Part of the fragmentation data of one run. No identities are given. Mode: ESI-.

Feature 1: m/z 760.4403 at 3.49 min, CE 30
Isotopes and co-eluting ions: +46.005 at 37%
* 262.475|100%
* 686.418|98%
* 281.249|96%
* 102.220|79%
* 106.724|78%
* 406.194|71%

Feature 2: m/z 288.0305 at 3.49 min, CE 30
* 59.014|100%
* 227.973|18%
* 203.974|13%
* 98.975|5%

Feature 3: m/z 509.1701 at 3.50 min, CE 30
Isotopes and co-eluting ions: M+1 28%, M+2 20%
* 493.139|100%
* 425.076|39%
* 509.168|24%
* 293.072|15%
* 494.143|9%
* 59.014|6%
* 507.416|6%
* 282.253|5%
* 99.045|5%
* 189.830|4%

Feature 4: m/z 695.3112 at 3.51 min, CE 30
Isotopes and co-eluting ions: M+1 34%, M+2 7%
* 695.312|100%
* 653.314|3%
* 327.000|2%
* 161.871|2%

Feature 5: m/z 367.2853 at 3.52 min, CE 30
* 367.283|100%
* 351.058|55%
* 323.257|39%
* 158.003|28%
* 134.886|28%
* 79.900|27%
* 82.968|27%

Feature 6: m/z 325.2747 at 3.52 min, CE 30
* 325.278|100%
* 281.212|17%
* 53.399|13%
* 71.368|11%

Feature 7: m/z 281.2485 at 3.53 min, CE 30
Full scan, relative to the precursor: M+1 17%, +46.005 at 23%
* 281.249|100%
* 148.979|1%

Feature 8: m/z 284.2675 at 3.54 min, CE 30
* 284.269|100%
* 267.198|21%
* 59.014|16%
* 247.984|11%
* 240.242|9%

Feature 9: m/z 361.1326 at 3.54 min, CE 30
* 361.133|100%
* 59.014|54%
* 356.898|13%
* 99.045|13%
* 118.854|12%
* 138.171|12%

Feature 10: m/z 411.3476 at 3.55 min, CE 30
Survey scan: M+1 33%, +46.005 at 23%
* 411.354|100%
* 59.014|13%
* 393.341|9%
* 372.157|6%
* 308.096|6%

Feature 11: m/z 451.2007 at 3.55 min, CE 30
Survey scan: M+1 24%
* 219.051|100%
* 391.180|52%
* 59.014|6%
* 250.769|5%

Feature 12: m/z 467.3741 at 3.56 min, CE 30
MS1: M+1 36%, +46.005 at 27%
* 467.375|100%
* 270.252|46%
* 269.250|21%
* 59.014|13%
* 449.362|12%
* 460.675|7%
* 355.108|7%
* 330.970|7%
* 243.129|6%
* 97.111|6%

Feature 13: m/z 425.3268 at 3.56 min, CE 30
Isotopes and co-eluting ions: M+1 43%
* 59.014|100%
* 300.233|39%
* 322.735|36%
* 67.908|31%

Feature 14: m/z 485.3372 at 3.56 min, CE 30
* 288.292|100%
* 59.014|55%
* 112.986|18%
* 56.898|17%

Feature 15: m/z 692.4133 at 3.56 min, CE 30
* 301.218|100%
* 129.056|73%
* 281.249|66%
* 295.265|48%
* 269.249|45%
* 391.180|39%
* 257.229|34%
* 644.273|33%
* 111.948|30%

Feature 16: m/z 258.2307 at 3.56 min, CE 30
* 87.009|100%
* 59.014|90%
* 72.303|38%
* 89.226|38%
* 85.708|34%

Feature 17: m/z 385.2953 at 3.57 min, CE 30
* 385.298|100%
* 59.014|99%
* 113.061|39%
* 99.973|32%

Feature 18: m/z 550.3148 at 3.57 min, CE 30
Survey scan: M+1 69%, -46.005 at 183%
* 295.264|100%
* 101.025|81%
* 493.261|48%
* 550.310|42%

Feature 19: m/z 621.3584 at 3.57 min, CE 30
* 301.218|100%
* 297.243|65%
* 210.815|60%

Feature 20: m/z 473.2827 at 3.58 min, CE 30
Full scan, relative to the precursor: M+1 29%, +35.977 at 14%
* 473.283|100%
* 59.014|11%
* 57.034|3%
* 54.081|2%

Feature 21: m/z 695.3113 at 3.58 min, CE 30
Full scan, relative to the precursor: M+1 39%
* 365.328|100%
* 82.076|99%
* 508.720|91%
* 84.946|84%

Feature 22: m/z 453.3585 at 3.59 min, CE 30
* 453.354|100%
* 221.050|61%
* 59.014|56%
* 393.181|51%
* 61.988|38%
* 219.053|36%
* 57.034|23%
* 102.120|22%
* 191.210|22%
* 139.115|21%

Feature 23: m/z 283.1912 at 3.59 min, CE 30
* 283.193|100%
* 239.202|49%
* 99.045|46%
* 83.050|36%

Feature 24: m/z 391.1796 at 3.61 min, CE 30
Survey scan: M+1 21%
* 219.051|100%
* 59.014|17%
* 391.181|10%
* 298.068|4%
* 195.017|3%

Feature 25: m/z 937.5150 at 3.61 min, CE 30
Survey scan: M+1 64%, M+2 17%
* 301.217|100%
* 257.228|18%
* 937.513|14%
* 302.224|7%

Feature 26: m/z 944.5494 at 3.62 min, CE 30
* 281.249|100%
* 152.996|39%
* 870.523|35%
* 435.253|26%
* 656.122|25%
* 653.062|24%
* 241.161|23%
* 712.926|22%
* 211.005|22%
* 286.861|21%

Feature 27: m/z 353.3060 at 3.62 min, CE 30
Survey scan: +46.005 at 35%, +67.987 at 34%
* 59.014|100%
* 56.914|81%
* 73.090|79%

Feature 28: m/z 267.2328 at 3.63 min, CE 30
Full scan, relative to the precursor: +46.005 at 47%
* 267.233|100%
* 261.813|4%

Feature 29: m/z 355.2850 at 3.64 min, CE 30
* 59.014|100%
* 297.245|52%
* 311.220|38%
* 138.999|37%
* 87.008|34%
* 123.959|33%

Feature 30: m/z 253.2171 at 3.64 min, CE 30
* 253.216|100%
* 209.154|34%
* 172.880|7%
* 140.975|7%

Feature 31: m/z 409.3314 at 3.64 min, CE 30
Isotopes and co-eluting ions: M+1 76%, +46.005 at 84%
* 409.334|100%
* 365.347|11%
* 110.075|8%
* 54.009|7%
* 51.945|7%

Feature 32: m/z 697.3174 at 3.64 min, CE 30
* 212.228|100%
* 95.631|96%
* 101.025|91%
* 161.168|82%

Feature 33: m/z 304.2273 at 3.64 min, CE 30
* 304.231|100%
* 59.014|76%
* 183.071|40%
* 289.139|33%

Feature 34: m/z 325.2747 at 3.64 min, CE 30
* 281.211|100%
* 214.803|69%
* 310.754|68%

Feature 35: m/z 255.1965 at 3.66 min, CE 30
* 255.197|100%
* 87.009|7%

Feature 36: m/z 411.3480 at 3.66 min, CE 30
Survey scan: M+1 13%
* 411.353|100%
* 393.339|13%
* 65.343|4%
* 179.323|4%
* 71.527|4%
* 198.066|4%

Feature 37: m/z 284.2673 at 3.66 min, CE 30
* 284.267|100%
* 59.014|14%
* 216.364|10%
* 143.499|10%
* 71.571|9%
* 131.817|8%
* 197.343|8%

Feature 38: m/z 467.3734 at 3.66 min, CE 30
* 270.252|100%
* 467.375|41%
* 269.248|37%
* 196.038|12%
* 59.014|4%
* 449.362|4%
* 51.931|3%
* 214.050|3%
* 269.281|3%
* 87.009|3%

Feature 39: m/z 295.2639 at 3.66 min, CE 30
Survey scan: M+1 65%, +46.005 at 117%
* 295.264|100%
* 52.943|6%

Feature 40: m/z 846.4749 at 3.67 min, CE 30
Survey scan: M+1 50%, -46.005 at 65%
* 269.250|100%
* 196.038|45%
* 140.012|39%
* 152.997|34%
* 316.790|28%
* 137.061|26%
* 231.134|24%

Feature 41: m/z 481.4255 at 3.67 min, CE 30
* 481.421|100%
* 59.014|24%
* 301.222|20%
* 435.428|16%
* 113.061|16%
* 233.256|15%
* 381.736|15%
* 107.859|15%
* 54.062|15%
* 402.708|15%

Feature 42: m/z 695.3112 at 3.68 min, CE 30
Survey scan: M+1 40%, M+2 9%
* 695.312|100%
* 653.302|3%
* 427.192|1%
* 78.959|1%
* 205.159|1%

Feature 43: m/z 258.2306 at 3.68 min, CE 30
* 87.009|100%
* 59.014|97%
* 80.870|45%

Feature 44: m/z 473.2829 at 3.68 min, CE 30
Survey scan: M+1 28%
* 473.283|100%
* 59.014|9%
* 87.009|5%
* 143.072|3%

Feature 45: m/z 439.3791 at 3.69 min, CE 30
* 439.384|100%
* 395.296|23%
* 59.014|22%
* 381.338|18%
* 414.371|12%
* 86.010|11%
* 342.931|9%

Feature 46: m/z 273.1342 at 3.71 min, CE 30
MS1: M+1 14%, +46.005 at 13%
* 213.076|100%
* 59.014|99%
* 273.136|95%
* 87.009|47%
* 262.868|20%

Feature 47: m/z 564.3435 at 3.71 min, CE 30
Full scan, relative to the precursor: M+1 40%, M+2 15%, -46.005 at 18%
* 564.344|100%
* 115.040|27%
* 269.251|15%
* 309.279|9%
* 269.335|7%
* 148.958|7%
* 70.889|6%
* 382.220|5%

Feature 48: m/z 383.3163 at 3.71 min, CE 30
* 383.322|100%
* 339.233|60%
* 326.155|25%
* 301.217|23%
* 365.305|21%
* 357.655|14%
* 61.989|13%
* 354.028|12%
* 59.014|12%

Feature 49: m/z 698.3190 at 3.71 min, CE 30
* 698.317|100%
* 193.182|6%
* 574.003|5%
* 246.132|5%
* 196.966|5%
* 417.264|5%

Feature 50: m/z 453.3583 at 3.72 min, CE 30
* 453.362|100%
* 59.014|48%
* 395.316|31%
* 256.312|29%
* 64.014|25%

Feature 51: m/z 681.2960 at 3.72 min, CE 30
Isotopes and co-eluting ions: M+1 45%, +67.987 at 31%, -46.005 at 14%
* 681.300|100%
* 653.301|52%
* 103.040|42%
* 78.959|24%
* 87.009|22%
* 114.994|19%
* 603.038|18%

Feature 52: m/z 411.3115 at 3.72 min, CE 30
* 393.337|100%
* 59.014|45%
* 96.925|33%

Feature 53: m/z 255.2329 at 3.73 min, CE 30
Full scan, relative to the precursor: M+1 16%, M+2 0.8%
* 255.233|100%
* 255.199|6%
* 255.161|1%
* 255.124|1%

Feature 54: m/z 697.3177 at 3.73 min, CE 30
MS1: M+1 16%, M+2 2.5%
* 697.313|100%
* 330.235|45%
* 298.020|41%
* 269.251|41%

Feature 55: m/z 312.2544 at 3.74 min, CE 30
* 59.014|100%
* 282.244|41%
* 280.968|38%
* 91.011|38%
* 82.049|37%

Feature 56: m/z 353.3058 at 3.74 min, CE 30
* 353.310|100%
* 59.014|11%
* 174.198|9%
* 127.080|8%
* 171.150|7%

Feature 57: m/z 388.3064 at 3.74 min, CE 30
* 59.014|100%
* 328.287|33%
* 218.263|9%
* 149.141|9%

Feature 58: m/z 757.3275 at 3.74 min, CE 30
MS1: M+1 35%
* 121.029|100%
* 736.136|3%
* 625.408|3%

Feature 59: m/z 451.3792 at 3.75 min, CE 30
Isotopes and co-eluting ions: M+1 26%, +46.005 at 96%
* 451.386|100%
* 407.349|16%
* 139.439|12%
* 102.770|11%
* 394.981|11%
* 51.723|10%

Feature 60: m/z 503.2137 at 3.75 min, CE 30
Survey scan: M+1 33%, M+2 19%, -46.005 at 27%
* 503.214|100%
* 59.014|7%
* 55.913|5%
* 427.078|4%
* 145.051|3%
* 196.024|2%

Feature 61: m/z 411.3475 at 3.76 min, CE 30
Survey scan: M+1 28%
* 411.352|100%
* 393.337|10%
* 59.014|9%
* 142.706|3%
* 212.381|3%

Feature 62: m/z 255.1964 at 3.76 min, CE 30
* 255.233|100%
* 255.199|6%
* 255.259|2%
* 255.161|1%
* 255.123|1%
* 255.301|1%

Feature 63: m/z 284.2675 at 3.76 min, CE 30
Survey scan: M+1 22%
* 284.267|100%
* 59.014|10%
* 161.841|7%

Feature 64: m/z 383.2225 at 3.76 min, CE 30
* 339.234|100%
* 365.307|70%
* 59.014|36%
* 269.214|24%
* 263.238|24%

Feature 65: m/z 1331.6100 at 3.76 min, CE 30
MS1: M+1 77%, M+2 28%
* 695.312|100%
* 511.484|17%
* 955.895|17%
* 698.763|17%

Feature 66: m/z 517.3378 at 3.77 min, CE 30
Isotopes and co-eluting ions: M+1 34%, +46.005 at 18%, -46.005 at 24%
* 59.014|100%
* 61.989|14%
* 181.689|13%
* 66.876|12%
* 80.416|11%
* 194.974|11%
* 66.185|11%

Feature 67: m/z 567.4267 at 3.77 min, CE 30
* 162.032|100%
* 549.460|98%
* 62.706|86%
* 196.602|85%
* 64.710|85%
* 95.522|85%

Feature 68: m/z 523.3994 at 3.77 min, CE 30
* 523.405|100%
* 107.148|26%
* 128.879|26%
* 75.020|25%
* 480.972|23%

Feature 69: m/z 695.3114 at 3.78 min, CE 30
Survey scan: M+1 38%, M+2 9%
* 695.312|100%
* 653.302|3%
* 427.191|1%
* 205.160|1%

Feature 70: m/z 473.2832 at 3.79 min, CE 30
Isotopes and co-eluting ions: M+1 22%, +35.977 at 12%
* 473.282|100%
* 59.014|9%
* 87.009|4%
* 143.072|3%
* 150.894|3%
* 57.035|2%

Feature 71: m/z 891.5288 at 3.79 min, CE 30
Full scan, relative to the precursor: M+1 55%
* 255.233|100%
* 255.265|6%
* 786.244|6%
* 399.373|5%

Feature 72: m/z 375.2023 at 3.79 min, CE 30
* 59.014|100%
* 87.009|19%
* 60.087|10%
* 58.521|10%

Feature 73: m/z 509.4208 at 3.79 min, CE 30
* 509.425|100%
* 493.140|76%
* 425.077|23%
* 494.142|15%
* 59.014|12%
* 404.980|9%
* 385.117|8%
* 248.731|8%

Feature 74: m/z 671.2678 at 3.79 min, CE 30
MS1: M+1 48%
* 102.505|100%
* 77.403|98%

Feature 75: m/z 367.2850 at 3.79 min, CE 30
* 367.280|100%
* 323.259|35%
* 343.851|32%
* 131.925|29%
* 349.275|28%
* 107.123|28%
* 211.058|28%
* 175.181|26%
* 90.006|24%

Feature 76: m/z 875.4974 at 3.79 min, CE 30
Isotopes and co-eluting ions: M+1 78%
* 239.202|100%
* 300.770|38%
* 411.324|36%
* 744.977|34%
* 333.663|34%
* 143.815|33%
* 700.326|33%
* 121.869|33%

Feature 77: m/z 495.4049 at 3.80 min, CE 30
* 495.405|100%
* 59.014|23%
* 309.679|12%
* 230.992|9%

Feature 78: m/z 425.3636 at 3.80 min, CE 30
* 425.361|100%
* 59.014|37%
* 159.090|21%
* 111.968|20%

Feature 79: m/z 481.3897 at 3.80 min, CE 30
* 59.014|100%
* 173.873|45%
* 320.902|42%
* 193.234|42%
* 466.853|41%

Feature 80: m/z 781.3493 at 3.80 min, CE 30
* 295.264|100%
* 707.440|98%
* 109.066|91%
* 145.051|73%
* 322.861|70%
* 477.279|70%

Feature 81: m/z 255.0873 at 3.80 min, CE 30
* 255.233|100%
* 255.199|5%
* 255.163|1%
* 255.124|1%

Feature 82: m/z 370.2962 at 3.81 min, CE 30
* 59.014|100%
* 61.029|30%
* 367.264|26%
* 69.094|25%

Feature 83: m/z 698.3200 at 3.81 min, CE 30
* 698.323|100%
* 587.871|31%
* 210.045|29%
* 119.853|27%
* 372.162|26%

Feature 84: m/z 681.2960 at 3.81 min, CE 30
* 155.908|100%
* 681.302|88%
* 277.260|74%
* 159.122|72%
* 100.934|72%
* 81.034|66%
* 199.848|66%
* 201.972|65%

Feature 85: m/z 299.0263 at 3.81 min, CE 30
* 59.014|100%
* 217.005|78%
* 299.026|67%
* 253.252|53%
* 72.877|31%
* 263.848|30%

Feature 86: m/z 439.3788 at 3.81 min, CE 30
* 59.014|100%
* 92.028|70%
* 307.919|64%

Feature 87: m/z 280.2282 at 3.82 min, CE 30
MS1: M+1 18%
* 80.398|100%
* 276.076|94%
* 72.709|91%
* 66.772|88%
* 135.688|85%
* 206.630|79%

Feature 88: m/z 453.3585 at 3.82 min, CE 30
* 59.014|100%
* 216.857|52%
* 57.035|52%

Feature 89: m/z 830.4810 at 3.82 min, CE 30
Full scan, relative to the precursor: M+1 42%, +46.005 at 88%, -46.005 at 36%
* 269.251|100%
* 281.250|44%
* 92.092|35%
* 363.938|31%

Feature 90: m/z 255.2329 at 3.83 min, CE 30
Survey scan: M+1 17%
* 255.233|100%
* 255.200|5%
* 255.303|1%
* 255.162|1%
* 255.124|1%
* 255.288|1%

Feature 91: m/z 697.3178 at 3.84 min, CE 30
* 224.606|100%
* 281.247|94%
* 412.387|94%
* 269.384|94%
* 164.365|90%

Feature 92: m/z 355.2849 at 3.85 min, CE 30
* 59.014|100%
* 113.469|40%

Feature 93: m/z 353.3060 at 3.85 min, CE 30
* 353.310|100%
* 59.014|11%
* 87.332|11%
* 101.195|11%
* 144.388|11%
* 55.814|10%
* 63.283|9%
* 54.634|9%
* 108.540|9%

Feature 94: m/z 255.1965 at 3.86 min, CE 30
* 255.233|100%
* 255.200|5%
* 255.163|1%

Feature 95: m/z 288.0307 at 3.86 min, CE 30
* 59.014|100%
* 227.973|18%
* 203.974|11%
* 228.980|4%
* 185.963|3%
* 108.951|3%

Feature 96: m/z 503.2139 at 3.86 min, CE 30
* 59.014|100%
* 427.076|77%
* 503.217|52%
* 443.112|40%
* 59.905|37%

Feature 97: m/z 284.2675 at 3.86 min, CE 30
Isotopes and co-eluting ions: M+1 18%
* 284.268|100%
* 59.014|15%
* 69.972|8%
* 165.864|7%

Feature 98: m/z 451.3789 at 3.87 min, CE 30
* 451.385|100%
* 59.014|12%
* 61.988|10%
* 163.035|10%
* 59.083|10%
* 447.385|10%

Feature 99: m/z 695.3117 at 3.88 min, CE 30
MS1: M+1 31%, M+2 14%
* 695.314|100%
* 196.795|8%
* 485.937|8%

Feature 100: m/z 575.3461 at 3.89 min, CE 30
* 283.265|100%
* 284.975|57%
* 353.037|30%
* 575.347|18%
* 152.996|13%
* 114.055|11%
* 493.314|7%
* 78.959|7%
* 61.989|7%
* 158.976|6%

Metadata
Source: Caenorhabditis elegans
Acquired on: Thermo Orbitrap ID-X Tribrid
Preparation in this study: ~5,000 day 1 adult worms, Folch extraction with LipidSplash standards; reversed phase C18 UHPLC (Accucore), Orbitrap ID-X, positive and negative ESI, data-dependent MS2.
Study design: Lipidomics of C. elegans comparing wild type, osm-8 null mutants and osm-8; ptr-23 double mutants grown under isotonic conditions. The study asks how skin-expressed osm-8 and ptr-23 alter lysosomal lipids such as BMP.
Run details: genotype: osm-8(dr170) ptr-23(dr180) double mutant; time: day 1 adult; material: whole worms (day 1 adults); medium: NGM plates with OP50, 51 mM NaCl; method: negative mode lipidomics, C18
Dataset: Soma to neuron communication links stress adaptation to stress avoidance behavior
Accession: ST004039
